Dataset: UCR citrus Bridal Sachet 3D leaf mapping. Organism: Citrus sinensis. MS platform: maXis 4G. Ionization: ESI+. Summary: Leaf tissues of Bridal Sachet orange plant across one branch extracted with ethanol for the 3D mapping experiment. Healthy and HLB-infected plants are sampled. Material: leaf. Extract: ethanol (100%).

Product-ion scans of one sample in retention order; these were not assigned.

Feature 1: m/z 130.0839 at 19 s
84.076:291 85.043:12 85.059:12 85.080:13 85.893:10 91.021:22 130.084:999

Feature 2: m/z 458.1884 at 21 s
105.028:112 116.067:999 120.079:67 146.046:67 148.061:56 150.089:118 153.073:94 164.962:54 172.061:75 175.980:64 192.099:54 195.111:54 197.010:83 201.006:56 205.097:64 215.016:54 216.995:62 218.110:94 219.014:94 224.978:62 230.935:56 231.062:70 247.020:62 249.102:86 273.094:56 274.066:59 279.042:94 302.992:70 314.963:54 326.027:54 327.040:70 362.107:67 412.009:99 439.070:72 455.130:75 456.222:75

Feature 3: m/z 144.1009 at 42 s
105.035:94 116.964:52 133.042:66 138.991:110 144.099:999

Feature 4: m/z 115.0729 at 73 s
90.941:122 97.041:89 97.060:577 100.936:44 108.956:48 115.071:999

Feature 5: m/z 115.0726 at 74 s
90.943:92 93.030:40 97.060:674 97.916:50 108.955:123 115.072:999

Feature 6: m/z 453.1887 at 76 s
105.036:59 117.047:36 134.058:32 141.077:32 142.043:38 147.055:43 151.035:38 157.057:28 160.071:125 176.960:32 178.070:32 186.088:41 191.070:28 191.115:36 201.046:36 203.091:30 205.011:43 205.133:30 206.080:36 231.046:38 239.054:33 247.144:30 250.996:28 253.097:41 296.055:36 354.124:40 364.134:40 386.997:36 404.078:30 408.125:41 413.087:33 433.038:36 436.155:78 437.181:46 451.184:30 453.191:999

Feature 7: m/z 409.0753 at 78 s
79.051:64 83.046:86 84.038:76 112.075:76 117.031:95 145.052:73 146.057:73 147.119:107 160.041:61 177.052:67 199.032:202 209.116:67 212.995:73 214.986:79 215.957:61 227.088:58 232.998:86 233.026:226 234.040:162 259.107:98 260.114:73 263.999:76 277.093:119 325.003:128 337.030:79 348.016:79 356.983:61 363.079:76 368.090:73 375.122:58 386.997:107 388.006:82 389.216:70 406.166:64 407.172:275 409.078:999

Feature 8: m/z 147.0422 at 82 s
91.052:173 119.048:261 120.049:56 136.953:70 145.098:47 147.043:999

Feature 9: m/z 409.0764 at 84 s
99.067:80 105.015:93 105.032:93 112.013:93 113.959:93 120.079:97 135.958:80 142.060:114 144.952:80 145.024:131 175.113:194 177.057:387 180.014:97 189.043:100 191.144:90 199.039:221 215.016:111 216.098:97 233.027:729 247.101:80 254.996:104 255.053:152 257.135:111 260.118:107 264.986:104 266.965:90 281.111:90 326.011:93 327.112:90 333.026:83 367.097:138 368.988:90 392.156:80 407.182:169 407.492:83 409.081:999

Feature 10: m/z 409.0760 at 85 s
105.030:172 120.079:75 128.008:84 143.133:84 145.024:287 147.043:78 149.059:169 159.970:84 161.987:94 171.061:75 177.054:615 179.040:72 179.131:91 187.018:97 197.974:78 199.037:412 200.133:75 203.075:75 211.114:84 214.061:97 230.973:75 233.024:234 237.047:106 244.123:81 260.115:175 260.162:75 262.109:91 267.004:75 267.095:94 278.995:78 359.004:75 367.090:81 374.117:78 387.011:84 407.185:297 409.074:999

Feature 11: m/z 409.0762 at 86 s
105.031:52 125.026:42 133.086:61 136.055:44 138.051:42 141.088:54 145.029:136 146.034:61 147.113:60 156.089:73 162.048:90 164.139:42 174.089:73 177.054:273 178.056:50 184.097:46 188.029:46 198.039:52 199.040:265 201.050:54 211.093:54 221.055:46 223.070:42 233.028:321 245.096:83 249.082:67 254.081:46 259.114:67 260.116:125 261.108:42 274.934:46 386.023:61 391.078:65 405.003:56 407.199:225 409.078:999

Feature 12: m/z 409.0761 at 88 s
81.056:41 125.092:44 144.009:42 145.020:34 147.114:66 157.018:32 159.008:32 162.052:70 163.110:38 174.095:37 176.987:44 177.053:214 181.034:38 199.038:295 211.012:35 215.013:45 224.053:32 233.025:332 243.044:44 245.104:37 247.123:37 252.056:34 257.032:38 259.097:42 260.088:34 260.115:90 261.124:34 264.960:38 281.100:35 287.135:38 322.988:41 349.082:49 407.167:72 407.192:70 407.226:37 409.078:999

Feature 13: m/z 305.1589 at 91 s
81.030:81 85.025:58 98.972:81 103.037:88 123.044:335 127.036:234 128.963:102 132.038:78 145.047:61 158.060:115 165.054:102 172.940:71 173.042:64 174.974:115 175.087:119 177.047:108 182.078:88 183.097:58 192.969:61 217.078:78 218.965:61 231.045:61 231.081:81 235.007:71 236.973:61 261.089:81 261.130:95 261.963:51 270.076:98 285.016:102 286.135:68 287.105:47 290.149:64 303.050:54 303.105:284 305.160:999

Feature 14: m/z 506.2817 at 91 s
89.056:180 91.048:29 91.060:29 105.040:26 115.034:22 133.085:178 134.091:40 153.001:35 164.073:24 165.087:23 177.051:26 177.112:57 199.050:23 207.070:99 207.131:23 230.094:22 237.074:27 238.090:22 239.147:70 249.088:31 252.137:22 278.137:28 287.142:30 311.145:29 327.204:999 328.206:159 328.841:23 329.208:75 334.039:23 355.138:30 369.127:24 391.092:23 465.200:31 487.078:26 504.230:62 506.280:325

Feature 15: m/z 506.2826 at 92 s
89.055:105 128.074:14 133.084:172 149.055:23 158.995:17 163.151:15 177.056:64 177.090:16 177.109:42 178.056:15 190.090:17 199.061:15 207.065:16 207.159:15 221.079:17 239.148:83 260.119:21 265.169:17 267.042:21 283.186:16 292.090:17 326.097:14 327.004:22 327.202:999 328.206:220 329.212:46 339.106:17 341.173:16 352.137:25 412.214:50 465.186:38 466.212:18 489.258:35 503.201:17 504.216:46 506.282:400

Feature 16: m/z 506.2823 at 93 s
89.054:55 133.084:95 177.068:14 177.115:16 221.140:19 239.148:23 283.169:14 327.203:999 328.205:156 329.209:23 349.189:20 503.212:11 504.228:18 506.281:373

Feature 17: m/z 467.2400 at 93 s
105.077:60 138.064:87 144.101:99 145.082:96 147.057:66 148.081:96 153.115:90 160.073:371 161.081:87 163.049:66 164.016:87 167.048:81 177.058:63 183.092:90 188.073:66 191.076:63 197.008:81 197.052:69 201.006:81 201.157:72 202.101:69 205.134:105 211.087:63 220.101:108 243.083:75 247.018:63 261.087:66 268.092:75 274.023:75 287.041:78 297.111:75 404.179:63 443.049:63 451.143:72 465.202:144 467.240:999

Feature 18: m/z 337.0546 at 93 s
97.101:101 105.032:60 126.004:72 146.058:63 154.048:95 188.068:63 196.978:79 199.069:57 202.019:63 216.019:79 216.039:63 219.034:60 242.083:69 254.320:98 258.042:129 259.068:60 266.119:57 268.080:60 294.040:98 299.204:63 303.126:47 319.058:91 319.159:47 337.056:999

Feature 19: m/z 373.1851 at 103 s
97.016:70 98.974:42 129.020:143 153.988:63 164.076:84 177.026:52 177.055:139 178.119:94 179.052:87 181.022:38 193.155:101 207.062:52 210.117:87 221.053:70 225.074:73 238.116:56 273.082:84 278.063:59 280.115:49 300.079:73 303.125:84 311.099:87 313.183:80 331.982:77 342.076:70 355.158:191 357.073:104 359.171:63 361.055:56 371.174:122 373.186:999

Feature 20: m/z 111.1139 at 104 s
83.082:60 87.001:138 96.000:105 98.949:64 111.113:999

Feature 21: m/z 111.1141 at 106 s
83.080:47 95.085:94 96.005:214 111.115:999

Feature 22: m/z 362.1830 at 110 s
85.025:97 95.044:54 97.062:62 105.067:91 119.083:288 121.098:284 123.115:218 125.060:93 129.066:82 131.081:51 133.062:105 137.053:84 145.099:105 149.057:154 150.092:54 156.098:51 159.116:377 160.119:93 163.107:89 167.070:408 169.102:68 180.144:80 187.113:163 195.103:56 199.124:52 205.123:999 207.128:82 211.064:76 223.133:853 224.134:124 247.149:64 257.045:52 309.137:128 320.093:58 334.091:62 344.148:229

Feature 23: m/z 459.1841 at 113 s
89.064:131 109.023:139 120.075:89 153.066:105 160.080:110 165.072:93 165.093:93 170.078:135 170.997:97 179.108:131 190.089:135 202.078:114 205.065:105 207.128:114 211.130:118 213.089:291 216.013:101 230.127:89 233.053:118 245.152:93 251.137:185 257.092:118 266.141:97 294.141:110 299.147:93 336.124:148 395.182:93 413.182:341 415.198:160 426.145:93 441.224:101 456.267:122 457.169:999 457.226:312 457.651:97 459.185:864

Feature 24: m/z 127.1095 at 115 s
81.027:107 82.976:115 84.953:100 109.099:999 127.110:963

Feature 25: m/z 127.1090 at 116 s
81.065:138 97.025:157 109.100:832 127.110:999

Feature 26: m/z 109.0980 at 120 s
81.066:221 87.001:215 109.097:999

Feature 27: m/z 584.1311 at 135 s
140.073:214 156.010:179 177.053:214 178.046:220 207.064:179 219.021:248 283.061:262 284.071:310 287.052:207 295.066:276 313.089:234 314.077:234 353.060:193 354.110:179 359.042:303 361.239:241 367.083:282 371.264:193 375.196:234 389.164:227 405.047:358 417.045:241 435.122:207 437.084:889 438.089:207 455.092:999 456.102:193 467.096:241 473.106:214 497.096:248 514.622:207 524.123:344 527.665:220 564.987:214 565.146:193 584.127:544

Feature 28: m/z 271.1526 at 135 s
84.958:40 109.098:35 163.078:29 184.986:22 193.063:26 201.921:34 214.037:38 219.093:30 224.069:38 229.078:34 237.028:29 239.160:26 247.090:181 250.050:42 252.104:45 271.152:999

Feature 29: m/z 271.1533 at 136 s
121.095:33 124.086:32 141.120:21 149.094:45 165.022:41 173.043:29 182.040:29 191.051:33 203.101:24 209.025:27 211.076:47 226.012:35 229.072:30 232.988:29 237.019:39 237.106:20 245.085:26 247.082:65 249.106:23 252.087:30 269.301:27 271.151:999

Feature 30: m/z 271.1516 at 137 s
109.099:22 110.099:16 149.094:21 176.070:27 213.000:28 227.027:20 232.997:20 245.005:22 247.079:55 249.111:30 252.095:33 254.173:12 271.153:999

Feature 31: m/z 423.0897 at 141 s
95.081:35 98.058:42 128.034:40 136.071:34 158.059:43 161.057:58 171.129:53 175.037:58 176.069:202 177.064:37 180.068:51 193.086:38 195.103:34 206.046:48 214.125:45 227.072:32 229.083:32 231.101:48 242.119:34 244.109:32 249.118:69 250.112:42 271.043:150 277.103:50 295.059:37 328.146:38 337.084:37 343.035:46 351.271:61 371.096:45 379.035:37 379.101:275 380.132:40 396.152:37 402.149:42 423.093:999

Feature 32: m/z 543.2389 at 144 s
107.066:112 132.055:96 133.079:184 139.108:100 203.128:93 207.063:149 212.985:90 217.084:84 219.164:93 232.094:112 247.205:96 261.149:118 275.169:106 279.065:106 283.168:103 311.163:134 311.224:87 317.028:96 350.042:93 353.102:118 387.095:106 393.107:137 431.033:106 439.229:106 453.084:103 454.931:93 481.259:96 487.239:96 498.488:162 499.251:212 503.313:146 529.325:84 540.309:252 541.193:274 541.227:492 543.237:999

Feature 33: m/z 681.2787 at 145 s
89.056:88 119.051:108 141.084:117 147.042:111 149.093:129 204.068:141 206.080:129 207.065:91 214.082:270 217.047:91 244.100:108 245.075:91 248.091:94 249.109:108 259.106:258 261.147:97 286.135:94 287.103:196 301.115:513 302.124:173 319.130:999 319.175:185 337.141:800 338.146:138 345.111:100 345.149:111 357.066:97 359.126:100 412.236:97 442.090:105 483.229:91 488.265:91 494.233:155 524.211:120 663.273:132 681.286:132

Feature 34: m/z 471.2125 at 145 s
83.080:83 93.065:86 95.046:112 99.078:102 105.062:131 107.083:131 120.085:83 123.076:83 127.037:90 127.108:112 147.039:157 157.097:112 159.026:96 160.075:266 167.108:135 177.048:96 177.117:90 200.116:86 207.137:163 209.157:96 227.026:163 243.119:157 249.069:102 273.158:106 325.138:112 332.130:96 385.154:138 404.113:90 418.077:93 426.146:86 426.671:86 451.137:99 454.234:96 469.176:112 469.239:208 471.211:999

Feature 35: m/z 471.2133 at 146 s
96.063:21 110.103:19 137.093:19 142.050:24 145.049:20 145.090:21 149.051:29 151.144:19 153.054:23 154.053:19 160.072:28 167.117:19 185.162:36 188.072:32 191.076:42 193.055:20 201.010:21 207.131:54 209.156:19 211.168:19 223.133:34 225.146:46 231.041:38 249.060:22 289.146:30 293.134:22 303.054:23 303.085:25 309.139:23 311.169:23 316.103:25 332.157:27 426.152:104 441.208:21 469.242:86 471.215:999

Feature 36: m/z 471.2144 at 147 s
81.028:64 105.011:54 121.029:86 131.047:52 145.044:52 146.057:56 147.050:64 147.079:52 160.070:243 165.126:64 175.024:54 178.131:49 203.071:62 207.066:172 207.097:54 213.121:77 226.982:54 227.149:54 236.216:67 253.127:52 259.046:80 291.068:64 299.046:75 302.103:64 327.073:58 332.209:54 351.103:64 362.026:75 414.077:64 426.162:153 427.102:56 427.155:54 457.167:105 469.168:129 469.243:168 471.211:999

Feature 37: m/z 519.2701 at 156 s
103.072:85 109.024:65 111.076:126 121.098:124 133.088:90 135.077:69 139.110:71 145.048:85 147.092:65 148.080:79 159.119:61 160.075:281 161.078:77 172.071:67 173.056:71 191.114:242 207.064:71 215.109:61 229.051:65 233.165:79 249.059:92 251.098:65 294.154:67 308.986:77 313.072:98 330.115:63 335.103:65 342.065:106 381.059:79 390.172:67 411.242:63 463.104:67 516.242:67 517.229:98 517.296:108 519.274:999

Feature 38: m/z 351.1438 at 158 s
83.009:52 105.064:119 125.058:74 127.000:228 127.036:79 135.078:45 137.057:45 141.076:50 145.025:42 151.072:114 153.012:62 156.079:69 171.021:32 191.070:59 203.021:82 207.064:40 247.089:50 247.131:865 248.135:97 261.067:45 265.137:206 271.029:32 271.063:144 272.040:30 303.101:67 305.119:64 317.073:47 318.065:55 329.063:57 333.136:131 334.095:77 345.341:87 351.142:999

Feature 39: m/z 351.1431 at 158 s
126.998:268 129.128:27 137.022:36 146.109:33 151.073:32 169.085:25 180.099:28 189.037:30 191.066:68 195.016:28 201.003:28 207.062:27 217.062:28 224.025:31 247.130:474 248.138:73 249.142:31 257.039:44 259.135:41 261.064:66 265.136:108 271.061:60 285.027:28 289.179:37 303.093:46 303.123:32 304.980:25 306.103:26 309.751:27 314.110:26 325.077:31 337.675:30 341.080:98 341.983:31 343.328:34 351.147:999

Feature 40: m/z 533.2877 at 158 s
95.080:26 107.049:26 121.099:40 133.081:35 133.092:39 147.103:48 149.094:43 151.030:25 160.074:65 169.126:44 174.002:25 177.057:30 177.105:26 178.048:26 185.128:28 191.136:36 205.132:64 206.030:26 207.061:72 231.043:26 246.112:31 271.114:27 304.080:26 308.165:25 309.091:33 318.126:26 371.233:34 375.120:35 378.082:32 446.667:26 453.178:27 457.142:51 470.227:32 517.325:119 530.225:39 533.289:999
